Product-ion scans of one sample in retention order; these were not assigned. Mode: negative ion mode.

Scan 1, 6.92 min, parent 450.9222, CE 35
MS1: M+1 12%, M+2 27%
m/z = 156.990 59.013
norm. int. = 77 100

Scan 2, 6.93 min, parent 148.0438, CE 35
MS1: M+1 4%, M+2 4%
m/z = 46.996
norm. int. = 100

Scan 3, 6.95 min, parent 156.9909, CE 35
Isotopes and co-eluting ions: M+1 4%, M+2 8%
m/z = 59.013
norm. int. = 100

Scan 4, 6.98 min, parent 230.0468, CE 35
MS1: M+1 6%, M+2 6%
m/z = 148.043 59.013 46.996
norm. int. = 24 4 100

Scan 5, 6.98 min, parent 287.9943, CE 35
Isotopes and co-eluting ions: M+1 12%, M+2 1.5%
m/z = 59.013
norm. int. = 100

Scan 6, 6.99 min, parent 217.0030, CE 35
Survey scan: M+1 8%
m/z = 174.992 89.024 59.013
norm. int. = 4 5 100

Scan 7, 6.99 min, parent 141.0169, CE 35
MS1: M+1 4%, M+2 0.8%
m/z = 59.013
norm. int. = 100

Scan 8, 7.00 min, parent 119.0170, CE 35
m/z = 59.013
norm. int. = 100

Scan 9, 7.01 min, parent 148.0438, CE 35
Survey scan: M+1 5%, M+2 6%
m/z = 46.996
norm. int. = 100

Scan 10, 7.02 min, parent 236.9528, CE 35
m/z = 116.928 100.933 99.925 61.988 59.013
norm. int. = 100 4 6 5 23

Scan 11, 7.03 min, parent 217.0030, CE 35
m/z = 174.992 59.013
norm. int. = 5 100

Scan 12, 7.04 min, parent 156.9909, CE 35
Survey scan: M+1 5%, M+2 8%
m/z = 59.013
norm. int. = 100

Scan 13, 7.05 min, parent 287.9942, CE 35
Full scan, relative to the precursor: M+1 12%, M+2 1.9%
m/z = 59.013
norm. int. = 100

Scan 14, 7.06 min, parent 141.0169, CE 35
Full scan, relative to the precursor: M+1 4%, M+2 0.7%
m/z = 59.013
norm. int. = 100

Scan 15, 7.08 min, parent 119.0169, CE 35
m/z = 59.013
norm. int. = 100

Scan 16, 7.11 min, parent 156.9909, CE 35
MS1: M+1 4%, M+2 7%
m/z = 59.013
norm. int. = 100

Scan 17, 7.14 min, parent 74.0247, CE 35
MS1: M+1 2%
m/z = 74.024 62.217 61.033 57.677 53.706 53.625 48.414 45.385 43.068 42.658 41.320
norm. int. = 100 19 19 16 15 17 18 18 17 16 18

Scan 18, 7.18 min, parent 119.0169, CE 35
m/z = 59.013
norm. int. = 100

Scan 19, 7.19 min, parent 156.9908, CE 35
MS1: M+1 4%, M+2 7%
m/z = 59.013
norm. int. = 100

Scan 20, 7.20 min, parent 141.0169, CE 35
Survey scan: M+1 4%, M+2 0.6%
m/z = 59.013
norm. int. = 100

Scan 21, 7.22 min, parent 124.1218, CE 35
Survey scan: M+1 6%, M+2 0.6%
m/z = 124.121 44.998
norm. int. = 100 1

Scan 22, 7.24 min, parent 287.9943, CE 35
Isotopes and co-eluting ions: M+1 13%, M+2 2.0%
m/z = 124.121 59.013
norm. int. = 16 100

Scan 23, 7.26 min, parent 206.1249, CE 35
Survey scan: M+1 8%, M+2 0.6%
m/z = 124.121 59.013
norm. int. = 100 9

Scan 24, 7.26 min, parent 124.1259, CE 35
m/z = 44.998 41.998
norm. int. = 100 94

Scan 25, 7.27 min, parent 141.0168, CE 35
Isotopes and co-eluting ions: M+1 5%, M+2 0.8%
m/z = 60.017 59.013
norm. int. = 100 94

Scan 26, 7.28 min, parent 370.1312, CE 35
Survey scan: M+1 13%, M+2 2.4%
m/z = 206.124 141.016 124.121 59.013
norm. int. = 32 7 100 10

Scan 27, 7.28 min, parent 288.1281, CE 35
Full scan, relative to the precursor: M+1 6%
m/z = 206.124 124.121 59.013
norm. int. = 9 100 15

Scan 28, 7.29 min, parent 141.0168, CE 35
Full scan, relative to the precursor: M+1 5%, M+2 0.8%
m/z = 61.018 60.017 59.013
norm. int. = 100 11 98

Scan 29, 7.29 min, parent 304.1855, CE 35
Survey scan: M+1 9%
m/z = 141.016 59.013
norm. int. = 45 100

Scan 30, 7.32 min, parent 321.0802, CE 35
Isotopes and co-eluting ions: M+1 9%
m/z = 141.016 59.013
norm. int. = 43 100

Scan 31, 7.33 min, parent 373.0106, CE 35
m/z = 141.016 127.001 59.013
norm. int. = 75 100 70

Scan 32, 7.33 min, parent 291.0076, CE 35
m/z = 141.016 127.001 59.013
norm. int. = 25 54 100

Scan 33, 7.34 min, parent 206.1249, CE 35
m/z = 124.121 59.013
norm. int. = 100 10

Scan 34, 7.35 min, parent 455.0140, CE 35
m/z = 209.003 141.016 127.001 59.013
norm. int. = 4 100 89 50

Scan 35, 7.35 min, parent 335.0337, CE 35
m/z = 171.027 89.024 59.013
norm. int. = 17 100 4

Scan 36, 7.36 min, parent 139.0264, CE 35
m/z = 130.005 110.223 104.580 104.426 100.493 94.750 75.261 73.848 67.580 57.416 52.155 51.133 49.166 46.008 44.028 43.667 42.565 41.319
norm. int. = 100 69 73 73 73 74 74 65 75 64 84 69 64 68 81 71 63 69

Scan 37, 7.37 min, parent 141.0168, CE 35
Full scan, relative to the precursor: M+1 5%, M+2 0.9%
m/z = 59.013
norm. int. = 100

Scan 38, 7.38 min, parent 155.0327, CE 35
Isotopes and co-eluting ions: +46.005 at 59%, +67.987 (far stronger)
m/z = 73.029 59.013
norm. int. = 37 100

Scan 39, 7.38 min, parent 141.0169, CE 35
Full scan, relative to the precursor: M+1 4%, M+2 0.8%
m/z = 60.017 59.013
norm. int. = 100 100

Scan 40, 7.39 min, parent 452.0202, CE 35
m/z = 206.124 206.010 141.016 124.121 124.007 59.013
norm. int. = 13 30 11 13 100 6

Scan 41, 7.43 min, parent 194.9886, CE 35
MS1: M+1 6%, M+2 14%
m/z = 112.985 101.002 68.995 59.013
norm. int. = 24 14 100 43

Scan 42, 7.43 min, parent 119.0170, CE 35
m/z = 59.013
norm. int. = 100

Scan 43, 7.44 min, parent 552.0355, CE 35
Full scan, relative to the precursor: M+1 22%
m/z = 306.026 305.023 224.023 223.020 142.020 141.017
norm. int. = 8 7 6 8 39 100

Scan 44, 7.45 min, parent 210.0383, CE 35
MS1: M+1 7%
m/z = 128.035
norm. int. = 100

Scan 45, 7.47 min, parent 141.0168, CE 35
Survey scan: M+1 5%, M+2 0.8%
m/z = 59.013
norm. int. = 100

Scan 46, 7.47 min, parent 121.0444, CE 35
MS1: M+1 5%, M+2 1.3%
m/z = 121.044 77.054 61.018 59.013
norm. int. = 10 100 8 8

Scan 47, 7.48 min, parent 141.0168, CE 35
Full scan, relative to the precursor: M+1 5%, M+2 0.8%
m/z = 60.017 59.013
norm. int. = 95 100

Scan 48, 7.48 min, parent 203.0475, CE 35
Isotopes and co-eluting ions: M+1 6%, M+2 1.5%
m/z = 121.044 102.027 77.054
norm. int. = 66 5 100

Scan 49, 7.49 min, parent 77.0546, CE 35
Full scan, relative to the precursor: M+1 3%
m/z = 77.054 59.013
norm. int. = 100 79

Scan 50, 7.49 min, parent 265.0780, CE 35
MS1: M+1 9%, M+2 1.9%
m/z = 121.044 102.027 77.054
norm. int. = 100 5 56

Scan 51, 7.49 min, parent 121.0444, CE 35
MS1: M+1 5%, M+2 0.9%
m/z = 103.030 78.058 77.054
norm. int. = 5 100 35

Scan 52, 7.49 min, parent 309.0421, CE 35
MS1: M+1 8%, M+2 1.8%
m/z = 309.041 240.047 143.026 77.054
norm. int. = 8 5 100 7

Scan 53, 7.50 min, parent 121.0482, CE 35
m/z = 77.054
norm. int. = 100

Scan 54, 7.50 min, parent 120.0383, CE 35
m/z = 76.048 60.017 59.013
norm. int. = 10 100 100

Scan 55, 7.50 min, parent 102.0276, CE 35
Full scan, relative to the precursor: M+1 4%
m/z = 59.013 41.998
norm. int. = 6 100

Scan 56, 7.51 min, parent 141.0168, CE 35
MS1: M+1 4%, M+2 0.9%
m/z = 61.018 60.017 59.013
norm. int. = 100 10 95

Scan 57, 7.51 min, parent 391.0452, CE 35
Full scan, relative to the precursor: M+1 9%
m/z = 309.041 307.029 240.048 227.034 225.029 145.030 143.026 61.988 59.013
norm. int. = 38 4 9 6 9 6 100 6 10

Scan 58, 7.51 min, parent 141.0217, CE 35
m/z = 59.013
norm. int. = 100

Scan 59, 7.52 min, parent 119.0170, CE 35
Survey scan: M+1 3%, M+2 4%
m/z = 59.013
norm. int. = 100

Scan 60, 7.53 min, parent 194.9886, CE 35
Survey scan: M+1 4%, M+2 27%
m/z = 112.985 101.001 68.995 59.013
norm. int. = 27 14 100 41

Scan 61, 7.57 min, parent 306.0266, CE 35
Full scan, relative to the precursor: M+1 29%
m/z = 143.026 142.020 141.016 60.017 59.013
norm. int. = 8 33 33 33 100

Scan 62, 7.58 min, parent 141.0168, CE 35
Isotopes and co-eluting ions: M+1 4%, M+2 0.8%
m/z = 59.013
norm. int. = 100

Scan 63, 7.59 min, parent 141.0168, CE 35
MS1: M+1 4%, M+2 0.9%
m/z = 60.017 59.013
norm. int. = 96 100

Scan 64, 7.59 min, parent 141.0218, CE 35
m/z = 59.013
norm. int. = 100

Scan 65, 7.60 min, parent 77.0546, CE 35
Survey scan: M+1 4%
m/z = 77.054 59.013
norm. int. = 22 100

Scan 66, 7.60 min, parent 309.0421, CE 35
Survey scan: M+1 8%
m/z = 309.041 240.048 143.026 77.054
norm. int. = 7 4 100 7

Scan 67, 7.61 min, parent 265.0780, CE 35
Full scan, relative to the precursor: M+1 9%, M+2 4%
m/z = 176.084 159.123 155.038 154.961 121.044 96.969 96.960 80.904 78.959 77.054 74.089 72.891 59.015 59.013 56.948
norm. int. = 4 4 4 4 100 18 16 4 15 57 4 5 8 20 6

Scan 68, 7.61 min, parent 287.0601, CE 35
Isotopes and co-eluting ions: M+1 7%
m/z = 129.944 121.044 86.983 84.918 82.934 78.959 77.054 66.983 59.013
norm. int. = 5 100 5 5 5 6 48 5 59

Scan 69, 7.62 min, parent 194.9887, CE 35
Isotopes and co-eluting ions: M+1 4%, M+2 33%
m/z = 112.985 101.001 68.995 59.013
norm. int. = 25 15 100 45

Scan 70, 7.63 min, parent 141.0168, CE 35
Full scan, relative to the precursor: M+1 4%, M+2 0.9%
m/z = 61.018 60.017 59.013
norm. int. = 96 9 100

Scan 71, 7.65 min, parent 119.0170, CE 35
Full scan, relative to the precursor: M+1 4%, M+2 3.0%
m/z = 59.013
norm. int. = 100

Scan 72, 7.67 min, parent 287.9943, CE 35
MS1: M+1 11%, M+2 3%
m/z = 124.121 59.013
norm. int. = 8 100

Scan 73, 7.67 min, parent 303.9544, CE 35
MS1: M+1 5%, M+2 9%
m/z = 221.950 157.989 141.016 134.919 79.957 72.009 59.013
norm. int. = 28 8 13 100 7 5 32

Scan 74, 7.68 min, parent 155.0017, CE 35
m/z = 59.013
norm. int. = 100

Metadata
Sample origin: Homo sapiens
Mass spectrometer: Thermo Orbitrap Fusion Lumos Tribrid
Study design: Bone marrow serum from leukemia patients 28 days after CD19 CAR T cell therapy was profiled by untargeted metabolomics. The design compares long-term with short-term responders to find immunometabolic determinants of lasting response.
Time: day 28 after CAR T infusion
Material: bone marrow serum
Treatment: CD19 CAR T cell therapy
Clinical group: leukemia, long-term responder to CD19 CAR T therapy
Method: HILIC negative
Project: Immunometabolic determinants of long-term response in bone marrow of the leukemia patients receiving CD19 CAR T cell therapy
